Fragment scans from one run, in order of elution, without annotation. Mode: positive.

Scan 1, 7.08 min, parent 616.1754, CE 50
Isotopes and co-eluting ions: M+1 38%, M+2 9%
• 616.1756;100
• 557.2765;2
• 557.1630;66
• 498.1498;63
• 498.0563;3
• 497.1418;40
• 496.1326;3
• 483.1267;13
• 482.1171;7
• 469.1118;3
• 468.1028;5
• 467.0920;3

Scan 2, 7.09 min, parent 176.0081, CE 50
• 171.0984;80
• 60.0807;100

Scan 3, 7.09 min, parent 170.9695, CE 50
• 117.0534;27
• 89.0713;79
• 72.0444;100
• 55.0543;38
• 46.0651;81

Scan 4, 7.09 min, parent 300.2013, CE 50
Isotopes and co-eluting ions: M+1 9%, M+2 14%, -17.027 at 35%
• 153.0311;100
• 132.2438;80
• 110.8568;86
• 69.5856;81

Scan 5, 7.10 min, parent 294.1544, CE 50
• 175.3868;79
• 151.0240;100
• 126.4145;77
• 51.4208;90

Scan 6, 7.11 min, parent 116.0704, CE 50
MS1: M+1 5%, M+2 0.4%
• 116.0705;37
• 70.0651;100

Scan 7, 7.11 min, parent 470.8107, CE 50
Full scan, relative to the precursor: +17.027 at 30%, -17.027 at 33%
• 380.7314;100
• 169.7925;76
• 154.9115;73
• 82.7129;77
• 62.7404;81

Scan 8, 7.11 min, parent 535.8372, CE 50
• 415.0064;86
• 272.2026;78
• 264.2004;85
• 233.8402;86
• 222.8590;75
• 222.8256;100

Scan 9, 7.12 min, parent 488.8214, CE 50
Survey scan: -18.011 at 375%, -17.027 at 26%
• 449.4505;97
• 417.4492;89
• 123.6737;85
• 107.1591;88
• 75.5615;81
• 68.4704;100

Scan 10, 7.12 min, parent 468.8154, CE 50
• 444.7563;100
• 202.4632;95
• 126.9518;86
• 80.5895;88
• 67.8150;85
• 65.4743;86

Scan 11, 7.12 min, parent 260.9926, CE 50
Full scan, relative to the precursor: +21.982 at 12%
• 222.2006;24
• 143.0028;35
• 70.0652;100

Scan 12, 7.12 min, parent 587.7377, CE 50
• 111.3939;89
• 94.9598;100
• 92.1687;89
• 85.5999;86
• 67.1999;93

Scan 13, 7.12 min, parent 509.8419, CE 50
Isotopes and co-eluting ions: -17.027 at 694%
• 294.8067;91
• 70.0648;93
• 65.3706;100
• 60.5777;86

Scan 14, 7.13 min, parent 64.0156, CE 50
• 61.7022;100

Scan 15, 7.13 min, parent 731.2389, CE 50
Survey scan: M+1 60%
• 616.1785;100
• 557.1619;92
• 521.4619;6
• 498.1492;52
• 497.1441;41
• 483.1157;8
• 277.8521;7

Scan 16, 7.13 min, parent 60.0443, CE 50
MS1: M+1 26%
• 60.0443;100
• 43.0178;39
• 42.0337;2

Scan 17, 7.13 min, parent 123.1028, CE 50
• 111.0405;10
• 80.0496;42
• 76.0941;100
• 74.0786;29
• 59.0678;12

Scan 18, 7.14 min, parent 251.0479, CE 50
• 228.2014;66
• 175.6128;66
• 144.5458;65
• 132.6440;69
• 121.5557;68
• 91.1354;62
• 88.7821;60
• 70.5374;62
• 70.0652;100
• 68.5987;59
• 59.0493;95

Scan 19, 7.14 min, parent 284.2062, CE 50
• 198.3549;88
• 191.9752;99
• 53.5964;84
• 52.3292;94
• 51.3983;94
• 51.1110;100

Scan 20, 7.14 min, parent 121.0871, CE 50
• 121.0873;37
• 74.0785;100

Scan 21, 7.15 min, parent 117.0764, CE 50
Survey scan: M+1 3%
• 117.0741;36
• 71.0684;100
• 70.0651;28

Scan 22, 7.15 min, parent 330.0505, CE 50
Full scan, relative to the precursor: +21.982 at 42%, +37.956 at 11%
• 306.0476;53
• 275.0981;52
• 194.0510;100
• 135.8683;55

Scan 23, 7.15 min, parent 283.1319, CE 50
• 168.0690;100
• 125.1345;35
• 89.0593;40
• 78.9850;34

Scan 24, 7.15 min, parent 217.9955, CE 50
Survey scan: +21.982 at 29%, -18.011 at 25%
• 152.5077;98
• 69.8862;100
• 66.6845;99
• 66.6257;95

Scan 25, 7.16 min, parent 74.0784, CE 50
• 74.0785;100
• 56.0495;7
• 46.0650;90

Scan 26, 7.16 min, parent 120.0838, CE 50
• 120.0837;49
• 95.9293;6
• 74.0785;100
• 73.0751;99
• 59.0186;6

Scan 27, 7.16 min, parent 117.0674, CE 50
• 71.0684;100
• 70.0651;29

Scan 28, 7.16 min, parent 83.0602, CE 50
• 83.0603;17
• 42.0338;100

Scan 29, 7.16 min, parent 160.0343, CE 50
• 160.0349;98
• 144.9944;59
• 127.9138;48
• 88.0757;100
• 83.0363;39

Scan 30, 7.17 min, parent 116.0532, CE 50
• 70.0651;100

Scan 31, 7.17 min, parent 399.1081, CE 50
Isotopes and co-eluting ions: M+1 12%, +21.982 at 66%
• 194.0501;100
• 70.0652;32

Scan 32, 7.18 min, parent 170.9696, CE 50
• 103.8504;25
• 89.0709;51
• 72.0444;77
• 46.0651;100

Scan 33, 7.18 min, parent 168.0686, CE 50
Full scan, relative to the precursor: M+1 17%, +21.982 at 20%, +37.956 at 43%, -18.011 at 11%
• 168.0686;100
• 150.0548;19
• 136.6688;15
• 123.0108;28
• 65.3308;16
• 63.2492;14
• 51.8230;17
• 48.4404;18

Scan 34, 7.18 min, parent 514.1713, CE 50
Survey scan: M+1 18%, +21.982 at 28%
• 417.1278;100
• 346.8564;87
• 170.6394;90
• 154.7933;88

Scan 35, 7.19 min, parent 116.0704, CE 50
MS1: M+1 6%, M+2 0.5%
• 116.0705;37
• 70.0650;100

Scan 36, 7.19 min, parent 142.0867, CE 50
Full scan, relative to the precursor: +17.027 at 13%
• 133.5740;100
• 121.9042;68
• 114.3675;71
• 74.7163;64
• 59.6390;74
• 44.0912;72

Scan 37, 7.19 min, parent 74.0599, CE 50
• 74.0599;9
• 46.0650;100

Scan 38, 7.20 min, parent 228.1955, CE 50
• 113.1037;78
• 77.0707;100

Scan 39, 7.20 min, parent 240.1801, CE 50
• 223.1951;95
• 221.7662;89
• 204.0220;75
• 196.2187;94
• 178.2251;88
• 172.8207;84
• 158.1557;88
• 157.8579;87
• 155.0013;83
• 154.8597;86
• 146.1351;96
• 133.9010;95
• 120.1504;81
• 108.8530;100
• 104.9949;85
• 92.9164;79
• 74.8917;72
• 59.0529;88
• 51.9020;90

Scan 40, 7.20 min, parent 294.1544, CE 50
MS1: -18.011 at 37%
• 275.1375;94
• 252.5829;87
• 168.2793;100
• 129.0254;85
• 108.2272;85
• 92.7819;94
• 92.3762;90
• 82.3024;91
• 74.8724;94
• 73.4831;95

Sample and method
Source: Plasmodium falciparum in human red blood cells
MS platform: Thermo Orbitrap Exploris 240
Strain: PfD7-GFP
Health: infected
Material: red blood cells
Time: 12 h
Treatment: vehicle (DMSO)
Sample: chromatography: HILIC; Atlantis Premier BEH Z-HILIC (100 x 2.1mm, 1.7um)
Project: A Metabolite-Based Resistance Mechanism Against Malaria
